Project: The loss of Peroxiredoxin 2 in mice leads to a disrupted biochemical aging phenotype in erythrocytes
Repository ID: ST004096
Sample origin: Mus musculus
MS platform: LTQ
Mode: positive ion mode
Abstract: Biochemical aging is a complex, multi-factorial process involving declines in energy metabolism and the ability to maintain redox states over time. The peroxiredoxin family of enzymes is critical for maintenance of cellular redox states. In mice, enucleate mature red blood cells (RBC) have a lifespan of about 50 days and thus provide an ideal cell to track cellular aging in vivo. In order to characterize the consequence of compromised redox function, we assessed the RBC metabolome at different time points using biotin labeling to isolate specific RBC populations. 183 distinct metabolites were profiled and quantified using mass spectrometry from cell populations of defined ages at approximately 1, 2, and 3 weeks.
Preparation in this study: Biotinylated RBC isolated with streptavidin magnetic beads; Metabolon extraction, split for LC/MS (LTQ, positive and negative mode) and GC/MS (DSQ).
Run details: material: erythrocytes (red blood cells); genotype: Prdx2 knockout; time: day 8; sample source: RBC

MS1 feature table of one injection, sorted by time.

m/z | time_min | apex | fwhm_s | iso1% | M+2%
671.6 | 5.72 | 3.4e4 | 6 | - | -
385.3 | 5.72 | 3.3e4 | 18 | - | -
711.5 | 5.72 | 2.6e4 | 5 | - | -
193.1 | 5.72 | 2.3e4 | 9 | - | -
912.6 | 5.72 | 2.0e4 | 2 | - | -
665.4 | 5.72 | 1.7e4 | 3 | - | -
751.5 | 5.73 | 4.3e4 | 3 | - | -
379.3 | 5.73 | 3.2e4 | 4 | - | -
891.1 | 5.73 | 2.9e4 | 4 | - | -
730.6 | 5.73 | 2.7e4 | 4 | - | -
310.3 | 5.73 | 2.2e4 | 4 | - | -
285.3 | 5.73 | 2.2e4 | 6 | - | -
723.9 | 5.73 | 2.1e4 | 4 | - | -
633.7 | 5.73 | 2.1e4 | 5 | - | -
740.4 | 5.73 | 1.9e4 | 6 | - | -
586.4 | 5.73 | 1.6e4 | 7 | - | -
611.3 | 5.73 | 1.3e4 | 4 | - | -
543.4 | 5.73 | 1.1e4 | 7 | - | -
895.6 | 5.73 | 1.1e4 | 3 | - | -
384.2 | 5.73 | 7.7e4 | 4 | - | -
794.4 | 5.73 | 6.0e4 | 4 | - | -
831.3 | 5.73 | 3.9e4 | 4 | - | -
800.8 | 5.73 | 3.7e4 | 6 | - | -
814.7 | 5.73 | 3.0e4 | 3 | - | -
841.6 | 5.73 | 2.9e4 | 4 | - | -
772.7 | 5.73 | 2.9e4 | 6 | - | -
859.6 | 5.73 | 2.8e4 | 3 | - | -
770.5 | 5.73 | 2.7e4 | 3 | - | -
797.8 | 5.73 | 2.3e4 | 5 | - | -
584.4 | 5.73 | 1.9e4 | 2 | - | -
236.1 | 5.73 | 1.8e4 | 13 | - | -
531.4 | 5.73 | 1.8e4 | 2 | - | -
448.3 | 5.73 | 1.7e4 | 6 | - | -
399.2 | 5.74 | 8.3e4 | 2 | 40 | -
795.5 | 5.74 | 8.0e4 | 4 | - | -
407.4 | 5.74 | 5.2e4 | 8 | - | -
911.7 | 5.74 | 4.2e4 | 2 | - | -
802.5 | 5.74 | 4.0e4 | 6 | - | -
421.3 | 5.74 | 3.8e4 | 2 | - | -
800.4 | 5.74 | 2.5e4 | 8 | - | -
